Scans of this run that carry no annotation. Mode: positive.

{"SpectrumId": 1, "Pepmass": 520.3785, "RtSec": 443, "data": [[109.1012, 5], [121.0952, 4], [133.0840, 10], [161.0640, 5], [177.1136, 7], [221.2277, 4], [232.0804, 4], [232.1258, 5], [283.2625, 79], [284.2666, 23], [440.1871, 5], [441.1930, 5], [480.1228, 5], [510.3474, 5], [511.8625, 43], [512.3646, 24], [512.8619, 15], [513.3672, 13], [514.3397, 29], [514.8408, 15], [518.2953, 5], [520.3771, 100]]}

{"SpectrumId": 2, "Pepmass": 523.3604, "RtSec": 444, "data": [[133.0870, 11], [151.0999, 7], [199.1220, 7], [221.1331, 6], [262.1291, 7], [283.2615, 100], [284.1363, 6], [284.2695, 48], [285.2749, 8], [321.1771, 7], [393.7445, 7], [503.9626, 7], [511.8618, 32], [512.3619, 28], [512.8646, 13], [514.3431, 26], [514.3932, 6], [514.8403, 14], [520.3738, 33], [520.8782, 17], [521.3787, 13], [523.3540, 38]]}

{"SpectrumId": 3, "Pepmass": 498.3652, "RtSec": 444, "data": [[123.1186, 4], [133.0826, 5], [155.0727, 4], [177.1102, 5], [208.9246, 4], [276.1567, 4], [283.2626, 100], [284.2658, 22], [287.8315, 4], [414.1666, 4], [439.0605, 4], [456.1946, 5], [459.8248, 4], [479.2059, 4], [489.8491, 32], [490.3489, 24], [490.8624, 8], [492.3257, 23], [492.8338, 14], [494.1693, 6], [495.3944, 7], [498.3650, 48]]}

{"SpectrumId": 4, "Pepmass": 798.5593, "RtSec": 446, "data": [[111.0431, 9], [133.0873, 6], [142.9357, 5], [151.1121, 5], [155.1023, 5], [177.1117, 5], [283.2618, 100], [284.2670, 37], [311.2882, 7], [376.7508, 5], [397.2002, 6], [662.1877, 6], [676.8698, 6], [748.9256, 5], [781.5333, 34], [782.5299, 11], [783.5521, 7], [788.5323, 5], [794.5638, 11], [795.5694, 12], [796.9472, 9], [798.5555, 65]]}

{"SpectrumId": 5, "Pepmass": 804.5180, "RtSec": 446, "data": [[115.0765, 9], [177.1196, 9], [207.8109, 10], [284.2704, 15], [285.2669, 10], [286.2768, 8], [300.1990, 8], [311.2984, 35], [312.2914, 9], [323.1684, 9], [375.7019, 10], [421.2448, 9], [484.7737, 9], [497.2900, 9], [647.3882, 9], [722.4807, 11], [722.9564, 9], [797.0220, 9], [799.5131, 19], [800.5720, 9], [801.5707, 9], [804.5150, 100]]}

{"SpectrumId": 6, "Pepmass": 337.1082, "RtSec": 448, "data": [[123.0437, 6], [149.0225, 6], [149.1293, 6], [151.1024, 5], [155.9852, 6], [168.0056, 5], [199.1446, 6], [221.1155, 5], [239.2344, 5], [275.2556, 5], [294.2216, 6], [313.9462, 6], [337.1035, 100]]}

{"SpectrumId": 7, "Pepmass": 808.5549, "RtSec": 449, "data": [[108.0819, 6], [115.0744, 6], [119.0864, 6], [178.1239, 5], [196.1148, 6], [225.1187, 6], [227.1218, 6], [283.2665, 6], [284.2688, 7], [285.2625, 9], [286.2644, 7], [311.2940, 7], [359.2158, 5], [449.3152, 6], [551.2982, 16], [691.6819, 6], [734.8947, 6], [804.5967, 17], [805.6042, 8], [806.0305, 14], [806.5510, 9], [808.5462, 100]]}

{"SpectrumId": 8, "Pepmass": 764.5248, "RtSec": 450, "data": [[135.0814, 15], [155.0702, 13], [167.9797, 16], [299.1357, 11], [311.1202, 13], [353.2718, 11], [373.1322, 11], [383.1726, 11], [460.3607, 11], [507.1548, 11], [507.2789, 27], [508.2745, 11], [535.8514, 11], [649.3173, 11], [673.7598, 11], [721.2577, 11], [755.4929, 11], [760.5622, 22], [761.5863, 22], [762.4035, 13], [762.5757, 11], [764.5161, 100]]}

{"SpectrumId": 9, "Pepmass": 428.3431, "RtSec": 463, "data": [[152.9753, 18], [227.0618, 28], [233.1198, 22], [233.1781, 19], [273.0301, 16], [275.2917, 20], [283.2623, 16], [287.0763, 15], [317.3051, 18], [411.3582, 14], [426.3690, 13], [428.3415, 100]]}

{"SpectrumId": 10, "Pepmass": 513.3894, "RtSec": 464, "data": [[133.0855, 14], [149.1317, 7], [163.1093, 8], [283.2617, 8], [293.0665, 7], [348.2115, 8], [379.2983, 7], [392.7354, 12], [393.2398, 8], [395.2176, 12], [400.2771, 7], [481.3634, 11], [504.8712, 38], [505.3751, 22], [505.8752, 20], [506.0583, 7], [507.3452, 17], [507.8516, 13], [508.3524, 15], [511.2997, 7], [511.3376, 12], [513.3856, 100]]}

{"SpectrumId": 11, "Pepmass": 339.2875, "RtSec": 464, "data": [[89.0785, 4], [116.9439, 3], [131.0019, 5], [159.1019, 4], [170.9951, 6], [185.0145, 5], [209.0769, 3], [215.0817, 3], [227.0499, 5], [240.2317, 4], [256.8862, 4], [283.2557, 4], [285.2737, 3], [293.3184, 3], [337.1030, 62], [337.2278, 3], [339.2853, 100]]}

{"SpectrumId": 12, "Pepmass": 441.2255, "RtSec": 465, "data": [[95.0893, 7], [97.9823, 6], [151.0951, 6], [189.1666, 7], [193.1911, 6], [195.1248, 6], [226.9330, 6], [240.1496, 6], [275.2555, 6], [337.2835, 9], [341.3083, 6], [355.2176, 6], [361.3253, 6], [384.1422, 7], [408.7141, 7], [438.3689, 6], [439.3242, 9], [439.3562, 5], [441.2246, 100]]}

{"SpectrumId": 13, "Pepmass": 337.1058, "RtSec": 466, "data": [[140.9814, 6], [191.9935, 6], [321.3196, 8], [335.1706, 4], [335.3108, 6], [337.1025, 100]]}

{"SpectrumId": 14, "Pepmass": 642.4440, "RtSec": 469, "data": [[105.0749, 9], [141.1128, 7], [147.1136, 9], [173.0865, 8], [283.1887, 7], [284.2771, 7], [311.2930, 68], [312.2983, 25], [314.2667, 7], [374.2543, 9], [410.3194, 7], [416.1433, 7], [427.3264, 7], [502.3795, 7], [506.2863, 7], [527.2794, 7], [579.2979, 7], [633.8418, 9], [633.9230, 17], [636.4059, 9], [636.9039, 7], [642.4432, 100]]}

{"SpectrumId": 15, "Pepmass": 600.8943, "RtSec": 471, "data": [[113.0593, 6], [122.0663, 7], [134.0873, 7], [172.1096, 6], [195.8864, 7], [311.2927, 100], [312.2957, 44], [391.1976, 6], [415.1880, 6], [426.2132, 8], [467.3917, 6], [471.3286, 6], [479.2423, 9], [513.3431, 6], [589.8976, 15], [590.4026, 9], [590.9069, 15], [592.3721, 9], [598.4180, 69], [598.5673, 6], [598.9155, 87], [600.8909, 96]]}

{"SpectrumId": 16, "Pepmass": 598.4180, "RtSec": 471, "data": [[99.0756, 4], [113.0593, 5], [133.0857, 13], [155.0717, 5], [311.2938, 89], [312.3000, 15], [313.2940, 5], [323.3042, 5], [337.6961, 5], [391.1961, 5], [448.6662, 7], [448.8136, 5], [507.4859, 4], [558.5460, 5], [585.3087, 5], [589.9061, 15], [589.9499, 5], [590.4146, 9], [590.9008, 8], [592.3835, 6], [592.8701, 8], [598.4167, 100]]}

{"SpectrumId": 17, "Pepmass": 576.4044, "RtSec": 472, "data": [[111.1186, 6], [113.0974, 5], [125.0610, 6], [133.0850, 6], [135.1161, 5], [143.1450, 5], [265.1703, 6], [265.2285, 5], [311.2932, 100], [312.2969, 39], [337.6963, 5], [391.2003, 6], [393.2951, 5], [567.8865, 33], [568.3831, 22], [568.4410, 6], [568.8932, 7], [570.3674, 13], [570.8723, 12], [571.3716, 5], [574.4454, 6], [576.4036, 100]]}

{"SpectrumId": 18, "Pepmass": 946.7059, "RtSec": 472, "data": [[117.0880, 6], [133.0860, 6], [173.0107, 7], [177.1091, 6], [308.9183, 6], [364.7043, 9], [416.2449, 6], [485.3035, 5], [824.4658, 7], [929.6617, 9], [930.6640, 5], [931.6801, 4], [942.6220, 4], [943.9849, 4], [946.7049, 100]]}

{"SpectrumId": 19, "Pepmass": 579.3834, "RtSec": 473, "data": [[99.0400, 9], [133.0854, 14], [263.1571, 8], [295.1464, 8], [311.2926, 100], [312.3000, 31], [313.3009, 12], [403.3219, 8], [435.2167, 10], [436.2041, 8], [540.7225, 9], [567.8901, 12], [568.3912, 22], [568.9070, 15], [570.3698, 26], [570.8726, 12], [571.8687, 10], [576.4044, 70], [576.5014, 9], [576.9042, 53], [577.4009, 14], [579.3799, 67]]}

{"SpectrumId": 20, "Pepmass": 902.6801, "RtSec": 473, "data": [[105.0302, 3], [111.1144, 3], [115.1112, 3], [117.0918, 3], [133.0816, 5], [173.1545, 9], [175.1287, 4], [231.1931, 9], [283.1855, 3], [307.2468, 3], [325.1876, 3], [339.1008, 3], [463.3517, 5], [569.3394, 3], [639.4959, 3], [703.4707, 3], [839.2604, 4], [885.3263, 3], [885.6420, 8], [886.6252, 3], [887.6568, 5], [902.6792, 100]]}

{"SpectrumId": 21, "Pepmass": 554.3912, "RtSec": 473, "data": [[100.0517, 6], [111.0453, 5], [133.0885, 10], [175.1329, 5], [181.1564, 6], [263.1521, 6], [283.2640, 7], [299.0711, 6], [311.2936, 100], [312.2968, 26], [313.2958, 7], [331.1845, 5], [448.8224, 6], [485.3739, 6], [545.8733, 19], [546.3753, 10], [546.8839, 7], [547.8859, 6], [548.3486, 18], [548.8575, 8], [551.6252, 9], [554.3892, 93]]}

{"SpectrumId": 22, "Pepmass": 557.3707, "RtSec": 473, "data": [[109.1075, 7], [133.0854, 9], [163.1169, 7], [261.1291, 7], [274.1418, 6], [311.2934, 100], [312.2986, 29], [313.2971, 13], [377.2143, 6], [380.2322, 8], [392.2065, 7], [545.8746, 23], [546.3750, 14], [546.8099, 8], [546.8725, 23], [548.3572, 39], [548.8551, 15], [553.8434, 6], [554.3880, 32], [554.8928, 42], [555.3913, 14], [557.3712, 81]]}

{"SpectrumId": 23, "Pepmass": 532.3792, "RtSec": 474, "data": [[99.0459, 6], [141.1150, 8], [143.0141, 6], [185.1600, 6], [311.2933, 100], [312.2981, 22], [319.1706, 8], [331.1842, 7], [390.7361, 7], [391.2292, 7], [400.4400, 7], [401.6902, 6], [440.2955, 7], [515.3703, 7], [515.4113, 7], [523.8629, 64], [524.3660, 33], [524.8638, 9], [526.3416, 24], [526.8392, 25], [527.3359, 7], [532.3760, 60]]}

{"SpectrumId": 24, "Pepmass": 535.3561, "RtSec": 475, "data": [[99.0438, 6], [100.0874, 6], [133.0853, 14], [267.2713, 9], [311.2928, 100], [312.2986, 27], [391.1882, 7], [426.8208, 6], [443.3709, 6], [479.2370, 6], [516.3687, 6], [523.8680, 15], [524.3602, 19], [525.8740, 8], [526.3406, 35], [526.8362, 15], [527.8455, 11], [528.8600, 7], [532.3799, 22], [532.8792, 39], [533.3683, 7], [535.3559, 68]]}

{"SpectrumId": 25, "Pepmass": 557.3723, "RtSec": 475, "data": [[113.0360, 12], [179.1096, 10], [191.0058, 10], [235.0763, 9], [264.2061, 10], [283.2658, 21], [311.2938, 100], [312.2971, 22], [355.0712, 9], [372.0765, 9], [391.1970, 10], [412.8604, 9], [486.3727, 9], [545.8719, 21], [546.3738, 15], [546.8597, 9], [548.8620, 14], [554.3897, 22], [554.8911, 14], [555.3918, 16], [555.4320, 11], [557.3724, 31]]}

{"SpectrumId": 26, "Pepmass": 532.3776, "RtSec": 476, "data": [[133.0853, 9], [145.0685, 9], [188.1124, 11], [203.1809, 9], [227.1245, 9], [237.1843, 9], [311.2924, 100], [312.2938, 28], [313.2969, 9], [314.2805, 13], [431.7804, 10], [482.4910, 12], [483.3168, 10], [513.3879, 9], [523.8615, 57], [524.3668, 22], [526.3440, 30], [526.8378, 21], [527.3319, 18], [529.3820, 11], [529.8845, 11], [532.3741, 65]]}

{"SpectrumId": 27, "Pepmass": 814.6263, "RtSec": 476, "data": [[133.0830, 4], [141.1112, 4], [177.0877, 4], [178.1158, 4], [197.0456, 4], [217.1274, 6], [245.0783, 4], [247.2057, 4], [271.0918, 4], [297.9398, 4], [323.2039, 5], [365.9351, 4], [383.2539, 4], [485.2442, 8], [487.2525, 5], [538.4727, 4], [687.5043, 4], [797.5985, 5], [798.5993, 5], [811.0074, 4], [813.0471, 5], [814.6208, 100]]}

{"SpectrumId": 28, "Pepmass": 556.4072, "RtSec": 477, "data": [[111.1151, 6], [133.0848, 12], [207.0206, 5], [223.0589, 6], [231.0637, 6], [276.1664, 7], [311.2933, 100], [312.2971, 31], [465.8797, 6], [472.7841, 5], [476.3400, 6], [483.3458, 5], [536.3204, 6], [547.8936, 21], [548.0421, 6], [548.3948, 15], [548.8947, 10], [550.8639, 11], [551.2629, 5], [551.3592, 5], [554.8960, 5], [556.4036, 83]]}

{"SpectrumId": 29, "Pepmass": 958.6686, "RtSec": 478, "data": [[125.0608, 7], [129.0520, 8], [141.0899, 8], [164.0703, 7], [166.1242, 9], [191.1734, 7], [311.2923, 100], [312.2985, 35], [355.3297, 7], [490.0934, 6], [496.3457, 6], [604.9365, 6], [660.4806, 5], [825.9929, 5], [827.0004, 5], [891.0074, 8], [941.6495, 11], [942.6550, 5], [944.6314, 6], [955.9968, 6], [958.6687, 84]]}

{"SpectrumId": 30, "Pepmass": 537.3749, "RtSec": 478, "data": [[119.0885, 6], [133.0860, 7], [157.1193, 6], [191.1761, 6], [238.8628, 6], [285.2902, 6], [311.2940, 100], [312.2988, 34], [313.2987, 6], [343.2354, 6], [506.3531, 7], [525.8772, 13], [526.3812, 9], [526.8801, 13], [527.3718, 7], [528.3632, 13], [528.8585, 22], [529.3785, 8], [534.3894, 24], [534.8926, 22], [535.3851, 12], [537.3713, 46]]}

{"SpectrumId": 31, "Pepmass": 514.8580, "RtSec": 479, "data": [[89.0596, 6], [95.0867, 11], [117.0900, 6], [227.1336, 6], [260.1595, 5], [265.1539, 5], [267.2682, 8], [283.2239, 5], [311.2938, 100], [312.2983, 28], [377.2048, 8], [460.3945, 6], [503.8629, 35], [504.3692, 21], [506.3428, 22], [506.8513, 23], [507.3460, 9], [507.8486, 7], [510.6169, 6], [512.3781, 53], [512.8698, 13], [514.8564, 60]]}

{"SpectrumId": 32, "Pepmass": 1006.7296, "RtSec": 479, "data": [[133.0818, 4], [265.2542, 4], [271.0362, 5], [309.2781, 4], [310.8044, 4], [311.2939, 100], [312.2976, 33], [313.3026, 6], [321.1236, 5], [334.9469, 4], [373.3163, 5], [449.1084, 5], [458.8898, 4], [652.2433, 4], [675.3173, 3], [875.5680, 6], [919.6006, 3], [958.3591, 5], [989.6891, 7], [990.6848, 3], [1004.5913, 3], [1006.7227, 80]]}

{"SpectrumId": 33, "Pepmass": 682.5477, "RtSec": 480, "data": [[107.0323, 3], [111.1161, 2], [133.0869, 7], [175.0965, 3], [177.1124, 5], [184.8869, 2], [207.0120, 2], [221.1392, 5], [277.2943, 3], [282.9579, 2], [295.3034, 5], [365.1350, 3], [383.3512, 5], [415.2522, 3], [416.2649, 3], [617.9500, 3], [634.3874, 2], [665.5165, 36], [666.5267, 14], [667.5255, 6], [679.4429, 5], [682.5464, 100]]}

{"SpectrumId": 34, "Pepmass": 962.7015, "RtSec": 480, "data": [[133.0836, 5], [311.2942, 100], [312.2968, 25], [313.2982, 2], [525.2678, 2], [555.3459, 2], [683.3666, 3], [831.5543, 3], [832.5286, 2], [945.6766, 5], [946.6807, 5], [962.6977, 95]]}

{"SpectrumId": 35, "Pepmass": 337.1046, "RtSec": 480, "data": [[257.2420, 5], [292.1005, 5], [301.2954, 8], [335.1861, 6], [337.1043, 100]]}

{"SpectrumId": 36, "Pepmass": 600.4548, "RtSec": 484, "data": [[133.0900, 9], [146.1218, 8], [161.0943, 11], [178.9979, 9], [213.1093, 9], [221.1450, 8], [235.0490, 10], [262.1130, 9], [317.2368, 8], [320.2372, 9], [336.9038, 10], [347.0289, 8], [391.3299, 8], [515.7064, 10], [580.5404, 9], [598.4711, 6], [598.5187, 8], [600.4506, 100]]}

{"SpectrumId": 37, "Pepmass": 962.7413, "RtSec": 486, "data": [[115.1127, 6], [117.0890, 5], [173.1547, 14], [196.1229, 4], [232.2014, 5], [233.1750, 4], [249.2104, 5], [291.2196, 4], [311.2832, 7], [312.3029, 5], [322.9288, 5], [350.2622, 5], [359.0309, 4], [529.2623, 4], [623.3586, 4], [638.4850, 5], [710.7129, 4], [733.8972, 4], [867.6260, 6], [945.6899, 4], [959.9661, 4], [962.7358, 100]]}

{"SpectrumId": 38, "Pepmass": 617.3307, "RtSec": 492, "data": [[109.1011, 4], [133.0876, 4], [142.9388, 6], [145.0925, 4], [193.0436, 6], [195.0580, 5], [243.1152, 5], [243.1462, 7], [386.3741, 4], [405.2933, 4], [425.3571, 4], [497.3772, 4], [498.3881, 4], [513.3860, 4], [514.3740, 4], [537.3766, 6], [538.3792, 4], [538.4600, 6], [539.4738, 6], [615.3762, 5], [615.4441, 20], [617.3303, 100]]}

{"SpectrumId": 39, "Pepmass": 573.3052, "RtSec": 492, "data": [[126.0232, 7], [141.1112, 9], [142.9380, 9], [195.0552, 8], [212.9873, 7], [268.2634, 7], [292.2262, 7], [317.2270, 7], [347.1843, 7], [427.2644, 9], [433.3601, 7], [437.3467, 8], [449.3822, 8], [469.3400, 9], [493.3949, 11], [494.4337, 12], [510.9738, 7], [522.8508, 7], [537.0067, 7], [556.4191, 7], [571.4138, 52], [573.3002, 100]]}

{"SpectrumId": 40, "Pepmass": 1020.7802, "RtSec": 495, "data": [[116.1170, 5], [173.1564, 5], [231.1936, 9], [248.2352, 7], [296.1888, 6], [347.2843, 4], [473.3506, 6], [572.1507, 6], [1018.6710, 5], [1020.7818, 100]]}

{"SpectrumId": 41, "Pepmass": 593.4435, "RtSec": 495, "data": [[133.0856, 19], [155.0997, 10], [177.1115, 8], [221.1418, 8], [252.9498, 9], [283.1730, 9], [295.6962, 8], [309.1975, 8], [315.1905, 8], [382.3280, 8], [485.3513, 8], [496.2881, 8], [510.4332, 25], [511.4341, 12], [515.3879, 21], [547.3672, 8], [584.9216, 25], [585.4315, 14], [587.4006, 11], [587.4410, 10], [590.4714, 11], [593.4405, 100]]}

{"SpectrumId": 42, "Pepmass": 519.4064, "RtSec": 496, "data": [[115.1114, 16], [117.0903, 10], [173.1528, 65], [175.1291, 14], [185.1275, 8], [214.1546, 9], [231.1978, 18], [243.1784, 9], [269.7173, 12], [270.2197, 8], [272.1997, 13], [289.2309, 10], [298.7390, 11], [321.1715, 11], [405.3176, 10], [510.8908, 100], [511.3945, 57], [511.8954, 27], [513.3699, 28], [513.8682, 38], [514.3730, 11], [519.4042, 69]]}

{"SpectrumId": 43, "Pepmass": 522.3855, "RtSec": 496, "data": [[115.1123, 34], [173.1530, 56], [233.1718, 36], [241.1994, 38], [243.1736, 49], [269.7218, 28], [272.6965, 20], [289.2350, 19], [301.2194, 24], [328.2652, 24], [510.8907, 84], [511.3945, 52], [511.8938, 29], [512.3923, 21], [513.3667, 54], [513.8776, 55], [514.3687, 27], [519.3000, 18], [519.3645, 19], [519.4013, 70], [519.9064, 70], [522.3843, 100]]}

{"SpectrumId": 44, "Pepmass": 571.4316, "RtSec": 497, "data": [[133.0855, 10], [140.9931, 6], [171.0184, 6], [199.0826, 7], [221.1399, 6], [265.1603, 6], [281.2113, 5], [281.2380, 5], [295.6963, 6], [333.1771, 6], [399.7280, 6], [418.7754, 6], [528.3936, 6], [539.5067, 6], [540.4889, 7], [562.9095, 29], [563.3440, 6], [566.3965, 6], [568.4570, 6], [569.3138, 6], [569.4135, 8], [571.4262, 100]]}

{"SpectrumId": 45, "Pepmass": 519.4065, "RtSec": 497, "data": [[115.1124, 20], [173.1526, 32], [193.1413, 7], [231.1950, 15], [233.1718, 7], [251.1790, 7], [269.7179, 22], [272.1937, 9], [289.2348, 10], [291.2214, 8], [299.2316, 7], [301.2169, 9], [321.1723, 10], [359.2544, 7], [405.3303, 7], [510.8932, 100], [511.3920, 63], [511.8943, 17], [513.3670, 38], [513.8679, 19], [514.3679, 7], [519.4048, 67]]}

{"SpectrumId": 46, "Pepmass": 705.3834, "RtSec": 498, "data": [[147.1184, 7], [191.0662, 6], [193.0416, 7], [227.1965, 7], [255.0792, 7], [259.1247, 6], [265.1040, 8], [284.1094, 6], [365.1394, 6], [371.0876, 11], [466.7340, 6], [501.1233, 6], [542.4108, 9], [582.5123, 7], [585.3853, 7], [585.4348, 31], [601.4286, 6], [609.5517, 7], [622.0438, 7], [680.0077, 8], [702.4578, 8], [705.3823, 100]]}

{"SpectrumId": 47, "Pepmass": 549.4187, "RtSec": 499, "data": [[129.9865, 7], [131.0700, 7], [133.0850, 9], [203.1058, 7], [215.1253, 6], [221.1389, 7], [308.2544, 7], [343.3054, 6], [422.3307, 6], [467.7697, 6], [511.3959, 8], [512.3977, 7], [513.4047, 6], [527.9915, 7], [539.5095, 7], [540.9025, 34], [541.3555, 7], [541.4053, 10], [541.9070, 14], [543.3758, 8], [543.8680, 9], [549.4170, 100]]}

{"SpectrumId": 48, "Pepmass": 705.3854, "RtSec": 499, "data": [[149.1000, 6], [161.0967, 5], [309.1178, 6], [309.1661, 5], [331.1783, 4], [359.1702, 5], [449.1967, 5], [461.3974, 6], [541.4097, 4], [585.4330, 29], [586.4340, 11], [601.4186, 5], [604.4418, 6], [625.4877, 5], [680.4017, 6], [703.4365, 4], [703.4959, 5], [705.3821, 100]]}

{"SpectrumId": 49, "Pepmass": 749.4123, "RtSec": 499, "data": [[203.1710, 8], [215.0320, 6], [285.1257, 6], [320.3330, 6], [401.2718, 7], [405.2943, 4], [449.3274, 6], [491.4324, 6], [500.7851, 7], [541.4064, 13], [578.3067, 6], [590.7128, 7], [629.4553, 37], [630.4619, 18], [631.4512, 8], [647.4704, 5], [648.4807, 10], [649.4720, 11], [666.4599, 4], [669.5151, 6], [711.9472, 6], [749.4070, 100]]}

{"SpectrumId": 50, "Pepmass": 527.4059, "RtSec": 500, "data": [[102.0662, 9], [125.1430, 8], [133.0869, 14], [135.1007, 8], [227.1244, 8], [243.2267, 10], [309.1799, 15], [341.3432, 9], [380.7706, 8], [393.2590, 8], [395.2244, 9], [484.3749, 10], [513.4932, 12], [518.8909, 42], [519.3856, 35], [519.8997, 17], [521.3663, 11], [522.3749, 12], [524.3636, 22], [524.8682, 33], [525.3797, 18], [527.4044, 100]]}

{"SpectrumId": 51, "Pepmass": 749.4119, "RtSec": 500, "data": [[125.9316, 6], [140.0433, 6], [145.0637, 6], [237.0636, 6], [287.1454, 5], [318.7655, 6], [371.1602, 6], [409.3408, 7], [445.3198, 6], [460.3813, 6], [469.2800, 8], [625.4448, 7], [629.4528, 26], [645.4551, 6], [647.4710, 12], [648.4743, 10], [649.4788, 8], [694.5754, 6], [723.9074, 7], [745.5605, 9], [747.4238, 6], [749.4068, 100]]}

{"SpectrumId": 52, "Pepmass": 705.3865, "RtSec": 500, "data": [[129.9865, 7], [142.9379, 7], [195.0609, 6], [201.1271, 6], [299.2899, 6], [366.1375, 5], [377.1866, 7], [395.3672, 6], [455.3578, 5], [469.3532, 8], [541.4153, 6], [585.4317, 17], [586.4381, 8], [599.4349, 8], [603.4358, 6], [625.4249, 5], [657.2487, 7], [659.2381, 6], [661.3890, 10], [703.5178, 6], [703.8492, 8], [705.3817, 100]]}

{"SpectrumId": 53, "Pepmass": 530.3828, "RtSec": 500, "data": [[124.0800, 19], [133.0867, 18], [225.1810, 15], [261.8585, 16], [297.3154, 15], [317.7086, 16], [339.2833, 18], [393.2545, 15], [395.2644, 20], [481.2880, 16], [484.3530, 18], [493.3869, 19], [494.4250, 18], [518.8886, 53], [519.3917, 60], [519.8886, 28], [521.3607, 38], [522.3715, 25], [527.4025, 70], [527.9004, 100], [528.4056, 83], [530.3780, 80]]}

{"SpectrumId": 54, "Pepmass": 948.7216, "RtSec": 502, "data": [[133.0860, 15], [233.1142, 11], [235.1799, 8], [249.1821, 10], [381.1123, 9], [441.2714, 7], [602.4012, 7], [867.5940, 7], [931.6856, 6], [931.7371, 7], [933.7490, 7], [948.7182, 100]]}

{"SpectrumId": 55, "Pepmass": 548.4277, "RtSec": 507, "data": [[115.1129, 13], [132.9889, 8], [145.0637, 10], [173.1526, 18], [233.1748, 10], [243.1734, 9], [269.7182, 10], [272.1890, 16], [272.6981, 8], [292.2192, 8], [357.2998, 8], [413.2645, 22], [414.8298, 16], [482.3598, 8], [502.8648, 8], [539.9154, 78], [540.4142, 39], [540.9174, 37], [541.4183, 10], [542.3912, 38], [542.8943, 17], [548.4257, 100]]}

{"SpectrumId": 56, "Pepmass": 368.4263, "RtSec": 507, "data": [[127.1460, 7], [149.0635, 8], [185.9995, 6], [217.0160, 7], [221.1299, 6], [241.1691, 7], [344.1382, 7], [353.3301, 4], [366.1356, 21], [368.4232, 100]]}

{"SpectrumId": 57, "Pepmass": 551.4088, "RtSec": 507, "data": [[115.1118, 22], [118.0946, 7], [173.1521, 17], [174.1525, 7], [231.1923, 15], [243.1783, 13], [272.1975, 8], [301.2210, 11], [327.7645, 10], [539.9113, 70], [540.4141, 39], [540.9152, 14], [541.3956, 7], [541.4265, 10], [541.9095, 8], [542.3879, 23], [542.8924, 34], [543.3906, 10], [548.4270, 53], [548.9279, 66], [549.4278, 42], [551.4036, 100]]}

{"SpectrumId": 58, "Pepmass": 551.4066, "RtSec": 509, "data": [[115.1115, 18], [117.0913, 12], [173.1522, 37], [175.1324, 10], [231.1957, 9], [233.1735, 10], [243.1765, 12], [269.7181, 14], [272.1988, 13], [272.6994, 12], [298.7399, 13], [539.9125, 50], [540.4140, 54], [540.9153, 11], [541.4139, 12], [542.3898, 32], [542.8940, 29], [543.3881, 9], [548.4254, 61], [548.9268, 60], [549.4299, 32], [551.4048, 100]]}

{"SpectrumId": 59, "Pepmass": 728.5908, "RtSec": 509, "data": [[107.0816, 5], [125.1262, 5], [183.2037, 5], [195.0968, 5], [221.1388, 6], [247.0743, 5], [331.8862, 6], [337.1062, 6], [338.1077, 10], [341.3369, 6], [365.1309, 4], [407.3762, 5], [455.2213, 5], [459.2675, 4], [513.7437, 5], [540.3842, 5], [637.1641, 5], [711.5557, 21], [712.5652, 10], [713.5700, 9], [728.5867, 100]]}

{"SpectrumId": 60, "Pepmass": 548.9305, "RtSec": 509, "data": [[115.1102, 26], [117.0918, 18], [173.1523, 40], [174.1562, 10], [231.1966, 17], [233.1729, 10], [269.7202, 12], [272.1979, 11], [289.2344, 13], [298.7413, 26], [299.2448, 12], [301.2165, 11], [328.2635, 9], [453.8310, 9], [539.9119, 100], [540.4121, 85], [540.9183, 26], [541.4178, 13], [542.3890, 28], [542.8949, 18], [543.8934, 10], [548.9273, 73]]}

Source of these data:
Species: Homo sapiens
MS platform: maXis
Material: skin swab
Title: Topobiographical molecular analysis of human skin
